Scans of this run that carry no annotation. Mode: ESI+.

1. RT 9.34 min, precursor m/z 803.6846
{"peakList": [[59.063, 6], [413.266, 65], [743.453, 6], [743.618, 4], [785.663, 3], [785.740, 7], [803.681, 100]]}

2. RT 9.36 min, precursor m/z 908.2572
{"peakList": [[341.018, 3], [355.068, 5], [356.071, 3], [357.068, 4], [429.085, 7], [430.094, 4], [431.084, 8], [597.484, 5], [599.505, 3], [908.256, 100]]}

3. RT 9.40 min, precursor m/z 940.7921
{"peakList": [[285.221, 6], [577.518, 8], [603.534, 54], [623.502, 15], [905.757, 100], [940.791, 78]]}

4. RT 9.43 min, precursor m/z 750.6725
{"peakList": [[88.114, 15], [451.380, 4], [453.394, 2], [477.396, 6], [479.412, 4], [493.429, 2], [505.427, 2], [549.488, 21], [563.497, 2], [750.670, 100]]}

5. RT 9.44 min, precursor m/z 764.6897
{"peakList": [[102.128, 10], [465.396, 7], [467.412, 6], [493.426, 19], [519.443, 9], [521.456, 7], [547.474, 19], [575.503, 5], [579.535, 9], [764.679, 100]]}

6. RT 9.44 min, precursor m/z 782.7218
{"peakList": [[88.114, 36], [184.074, 11], [523.469, 5], [551.505, 22], [747.617, 2], [747.639, 2], [782.720, 100]]}

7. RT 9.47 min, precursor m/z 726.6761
{"peakList": [[88.114, 10], [439.381, 2], [453.391, 4], [467.412, 9], [481.429, 10], [509.454, 14], [523.468, 3], [537.494, 3], [691.635, 1], [726.672, 100]]}

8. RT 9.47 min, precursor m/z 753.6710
{"peakList": [[59.063, 3], [88.112, 2], [370.366, 2], [471.399, 1], [494.428, 1], [525.465, 1], [553.472, 3], [736.457, 2], [743.619, 6], [753.664, 100]]}

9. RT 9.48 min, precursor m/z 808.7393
{"peakList": [[88.113, 29], [184.073, 2], [521.453, 2], [523.470, 3], [549.486, 7], [551.510, 2], [577.518, 39], [749.511, 2], [808.734, 100]]}

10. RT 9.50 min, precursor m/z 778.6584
{"peakList": [[221.048, 12], [461.293, 5], [473.328, 19], [576.509, 5], [577.515, 9], [713.572, 4], [725.613, 7], [743.622, 70], [761.641, 8], [778.668, 100]]}

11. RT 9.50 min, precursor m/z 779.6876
{"peakList": [[59.063, 12], [221.047, 10], [222.049, 7], [473.326, 8], [474.329, 16], [573.488, 5], [714.580, 4], [726.617, 10], [744.623, 100], [762.638, 9]]}

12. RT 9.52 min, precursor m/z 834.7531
{"peakList": [[88.113, 32], [521.457, 2], [547.473, 4], [549.490, 4], [575.504, 28], [577.519, 4], [603.536, 14], [817.696, 2], [834.750, 100]]}

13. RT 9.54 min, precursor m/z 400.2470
{"peakList": [[74.100, 5], [88.115, 100], [102.128, 4], [227.031, 4], [383.285, 11], [400.250, 52]]}

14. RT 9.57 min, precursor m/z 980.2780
{"peakList": [[221.084, 4], [281.051, 10], [341.018, 5], [355.070, 10], [415.038, 3], [429.089, 15], [503.107, 12], [963.249, 2], [963.729, 5], [980.277, 100]]}

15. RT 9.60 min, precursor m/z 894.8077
{"peakList": [[577.519, 43], [579.536, 12], [595.470, 13], [596.474, 46], [597.482, 69], [598.491, 92], [599.495, 95], [603.533, 24], [859.715, 12], [877.719, 100]]}

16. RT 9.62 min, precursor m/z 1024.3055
{"peakList": [[59.062, 3], [59.069, 1], [184.073, 17], [657.436, 1], [1024.306, 100]]}

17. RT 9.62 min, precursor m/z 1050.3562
{"peakList": [[88.114, 35], [184.072, 34], [822.667, 15], [937.545, 6], [1050.351, 100]]}

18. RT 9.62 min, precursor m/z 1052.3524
{"peakList": [[88.113, 24], [89.116, 2], [89.121, 2], [184.075, 4], [795.663, 10], [822.644, 4], [984.769, 5], [1052.356, 100]]}

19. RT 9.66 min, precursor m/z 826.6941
{"peakList": [[525.395, 3], [527.407, 7], [527.428, 1], [529.419, 5], [553.407, 2], [575.496, 1], [603.534, 19], [808.686, 1], [821.665, 3], [826.685, 100]]}

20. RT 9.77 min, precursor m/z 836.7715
{"peakList": [[88.114, 38], [523.472, 2], [549.487, 8], [551.503, 2], [575.501, 2], [577.519, 25], [605.552, 2], [819.711, 2], [836.763, 100]]}

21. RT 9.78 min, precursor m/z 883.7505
{"peakList": [[59.063, 3], [578.522, 1], [597.485, 1], [599.496, 1], [603.506, 1], [605.511, 1], [782.565, 1], [798.666, 12], [866.720, 1], [883.743, 100]]}

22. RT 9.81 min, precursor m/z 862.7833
{"peakList": [[88.114, 33], [549.486, 7], [575.503, 25], [577.519, 12], [603.533, 12], [845.718, 3], [862.777, 100]]}

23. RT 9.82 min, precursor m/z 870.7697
{"peakList": [[572.474, 34], [573.482, 62], [574.490, 45], [575.494, 72], [576.507, 39], [577.508, 37], [596.474, 32], [597.478, 50], [599.493, 36], [853.718, 100]]}

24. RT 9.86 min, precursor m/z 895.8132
{"peakList": [[574.491, 15], [595.472, 12], [596.476, 24], [597.488, 37], [598.491, 68], [599.503, 60], [600.507, 100], [601.519, 10], [602.522, 19], [878.731, 77]]}

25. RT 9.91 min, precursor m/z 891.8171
{"peakList": [[88.115, 13], [576.501, 9], [577.513, 33], [578.522, 81], [579.525, 100], [580.527, 78], [618.511, 12], [663.428, 8], [849.694, 7], [874.748, 37]]}

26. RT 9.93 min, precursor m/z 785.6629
{"peakList": [[184.073, 11], [185.077, 2], [507.448, 1], [509.471, 1], [512.461, 1], [785.659, 100]]}

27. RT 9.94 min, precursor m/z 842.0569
{"peakList": [[102.130, 22], [543.438, 100]]}

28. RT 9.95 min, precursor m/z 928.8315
{"peakList": [[102.128, 32], [911.731, 3], [928.827, 100]]}

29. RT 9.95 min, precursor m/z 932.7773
{"peakList": [[585.489, 1], [587.499, 18], [610.585, 1], [611.501, 5], [635.503, 3], [647.501, 3], [850.695, 12], [914.834, 7], [915.749, 5], [932.769, 100]]}

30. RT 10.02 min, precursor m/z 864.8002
{"peakList": [[88.114, 36], [549.484, 2], [577.519, 18], [605.552, 3], [864.793, 100]]}

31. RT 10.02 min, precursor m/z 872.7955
{"peakList": [[573.485, 29], [574.492, 51], [575.499, 90], [576.507, 86], [577.511, 94], [597.488, 15], [598.492, 57], [599.497, 79], [601.510, 18], [855.736, 100]]}

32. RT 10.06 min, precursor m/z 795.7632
{"peakList": [[495.442, 49], [496.445, 80], [521.457, 57], [522.461, 100], [523.473, 18], [524.476, 33], [549.489, 26], [550.492, 58], [577.521, 21], [578.523, 69]]}

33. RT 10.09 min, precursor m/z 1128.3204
{"peakList": [[221.086, 3], [281.051, 4], [295.103, 1], [341.016, 3], [355.070, 10], [369.126, 1], [429.090, 12], [503.108, 4], [1111.295, 4], [1128.318, 100]]}

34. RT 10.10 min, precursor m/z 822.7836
{"peakList": [[522.461, 31], [523.468, 59], [524.476, 84], [525.479, 82], [547.472, 26], [548.476, 84], [549.479, 100], [551.495, 24], [576.508, 64], [577.511, 90]]}

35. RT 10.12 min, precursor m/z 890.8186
{"peakList": [[88.114, 23], [575.505, 3], [577.518, 15], [579.534, 8], [603.533, 4], [605.555, 1], [617.508, 1], [830.729, 1], [873.753, 3], [890.809, 100]]}

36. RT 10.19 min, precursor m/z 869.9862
{"peakList": [[265.277, 40], [313.267, 44], [547.477, 19], [552.510, 77], [575.502, 79], [588.599, 100], [599.503, 61], [603.538, 20], [855.760, 72]]}

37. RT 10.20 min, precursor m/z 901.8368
{"peakList": [[599.503, 9], [600.507, 37], [601.511, 78], [602.517, 100], [603.525, 95], [604.529, 78], [605.541, 10], [606.543, 7], [866.757, 8], [884.768, 76]]}

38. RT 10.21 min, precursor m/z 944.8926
{"peakList": [[88.114, 100], [89.117, 19], [102.129, 34]]}

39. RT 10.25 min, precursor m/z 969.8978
{"peakList": [[88.114, 100], [89.116, 11]]}

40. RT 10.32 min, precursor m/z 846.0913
{"peakList": [[549.495, 33], [575.503, 100]]}

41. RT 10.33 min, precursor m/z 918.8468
{"peakList": [[88.114, 41], [612.888, 3], [613.893, 53], [614.896, 31], [918.847, 100]]}

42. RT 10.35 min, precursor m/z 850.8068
{"peakList": [[549.484, 10], [550.491, 21], [551.498, 37], [552.507, 47], [553.510, 48], [575.503, 24], [576.507, 85], [577.510, 100], [578.520, 14], [579.524, 18]]}

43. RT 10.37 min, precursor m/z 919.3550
{"peakList": [[612.886, 6], [613.891, 68], [614.895, 100], [615.901, 10], [919.354, 99]]}

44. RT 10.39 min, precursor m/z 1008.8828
{"peakList": [[88.114, 1], [102.129, 25], [601.507, 1], [602.528, 1], [948.687, 4], [1008.893, 100]]}

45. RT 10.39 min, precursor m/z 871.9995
{"peakList": [[551.483, 56], [572.580, 57], [574.499, 71], [574.517, 100], [574.597, 71], [576.522, 79], [598.484, 95], [600.504, 58], [600.526, 44], [869.006, 70]]}

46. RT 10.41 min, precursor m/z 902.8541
{"peakList": [[600.508, 23], [601.516, 54], [602.523, 89], [603.527, 100], [604.538, 70], [605.541, 75], [628.540, 9], [629.543, 12], [867.772, 8], [885.782, 60]]}

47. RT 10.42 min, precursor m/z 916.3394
{"peakList": [[610.872, 5], [611.879, 54], [612.885, 48], [613.891, 19], [916.340, 100]]}

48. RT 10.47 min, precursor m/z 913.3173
{"peakList": [[264.269, 18], [591.535, 84], [592.538, 44], [608.858, 24], [609.866, 27], [625.520, 20], [894.857, 48], [895.862, 31], [905.760, 20], [913.317, 100]]}

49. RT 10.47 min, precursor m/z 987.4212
{"peakList": [[88.113, 13], [102.130, 7], [116.143, 9], [829.710, 12], [905.761, 53], [987.424, 100]]}

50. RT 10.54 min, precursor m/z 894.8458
{"peakList": [[88.113, 13], [552.495, 4], [578.508, 5], [578.533, 2], [599.515, 2], [623.495, 2], [834.750, 4], [859.716, 4], [877.740, 2], [894.841, 100]]}

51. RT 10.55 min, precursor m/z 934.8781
{"peakList": [[74.098, 2], [102.129, 26], [605.553, 1], [916.909, 2], [934.873, 100]]}

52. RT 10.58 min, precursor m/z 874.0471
{"peakList": [[574.589, 21], [575.500, 73], [576.501, 93], [576.596, 19], [577.529, 17], [599.505, 35], [600.503, 100], [602.520, 21], [856.739, 55], [856.844, 41]]}

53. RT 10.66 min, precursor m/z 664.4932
{"peakList": [[133.083, 4], [215.176, 5], [367.332, 7], [369.355, 100], [552.317, 11], [629.524, 9], [629.551, 10]]}

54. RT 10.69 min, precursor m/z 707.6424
{"peakList": [[59.065, 28], [184.075, 2], [369.338, 8], [369.358, 20], [410.382, 14], [672.524, 4], [707.636, 100]]}

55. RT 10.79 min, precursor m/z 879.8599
{"peakList": [[577.518, 65], [578.521, 93], [579.534, 64], [580.536, 93], [605.549, 62], [606.553, 100], [862.795, 5]]}

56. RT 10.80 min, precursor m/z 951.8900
{"peakList": [[88.114, 12], [102.129, 100], [103.132, 12], [667.456, 5]]}

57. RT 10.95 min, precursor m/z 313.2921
{"peakList": [[88.112, 6], [91.056, 83], [149.023, 100], [205.088, 27], [269.034, 9]]}

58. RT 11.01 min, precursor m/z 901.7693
{"peakList": [[599.497, 6], [600.514, 10], [601.519, 46], [602.523, 100], [603.536, 24], [604.539, 57], [628.534, 9], [866.772, 4], [884.748, 5], [884.780, 24]]}

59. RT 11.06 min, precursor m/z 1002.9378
{"peakList": [[88.113, 11], [100.111, 1], [602.515, 1], [901.812, 2], [901.844, 1], [984.968, 2], [1002.936, 100]]}

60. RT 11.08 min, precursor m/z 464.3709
{"peakList": [[74.098, 100], [88.113, 21], [236.134, 5], [343.020, 6], [429.094, 17], [447.109, 21]]}

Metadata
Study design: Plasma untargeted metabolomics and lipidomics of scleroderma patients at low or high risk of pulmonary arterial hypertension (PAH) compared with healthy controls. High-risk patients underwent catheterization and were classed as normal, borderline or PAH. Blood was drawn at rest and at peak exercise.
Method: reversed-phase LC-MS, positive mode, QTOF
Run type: pooled QC
Project: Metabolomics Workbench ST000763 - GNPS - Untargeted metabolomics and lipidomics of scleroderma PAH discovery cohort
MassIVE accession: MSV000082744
